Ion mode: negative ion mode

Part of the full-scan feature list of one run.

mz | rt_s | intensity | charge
469.781 | 6 | 9.1e0 | -
137.006 | 8 | 4.1e1 | -
134.988 | 10 | 1.1e1 | -
101.940 | 11 | 9.1e0 | -
162.886 | 11 | 1.1e1 | -
206.975 | 11 | 1.1e1 | -
103.922 | 12 | 1.2e1 | -
156.894 | 12 | 7.1e0 | -
183.018 | 13 | 1.5e1 | -
145.928 | 13 | 9.1e0 | -
173.870 | 14 | 1.8e1 | -
162.984 | 14 | 9.1e0 | -
146.936 | 16 | 1.4e1 | -
162.894 | 17 | 1.2e1 | -
307.864 | 17 | 8.1e0 | -
116.929 | 18 | 2.5e1 | -
174.880 | 18 | 8.1e0 | -
229.017 | 18 | 7.1e0 | -
134.985 | 18 | 8.3e0 | -
146.943 | 19 | 1.6e1 | -
218.857 | 21 | 8.2e0 | -
162.981 | 23 | 7.1e0 | -
118.996 | 23 | 1.0e1 | -
152.898 | 24 | 8.1e0 | -
206.978 | 25 | 1.0e1 | -
134.985 | 26 | 9.1e0 | -
183.015 | 27 | 1.6e1 | -
115.918 | 28 | 7.1e0 | -
162.895 | 29 | 1.0e1 | -
132.868 | 29 | 7.1e0 | -
217.861 | 30 | 8.4e0 | -
146.935 | 32 | 1.7e1 | -
145.934 | 35 | 1.0e1 | -
128.926 | 36 | 7.1e0 | -
137.008 | 36 | 4.5e1 | -
190.929 | 36 | 1.2e1 | -
217.864 | 36 | 1.1e1 | -
183.013 | 37 | 1.2e1 | -
162.893 | 37 | 7.1e0 | -
116.929 | 37 | 2.4e1 | -
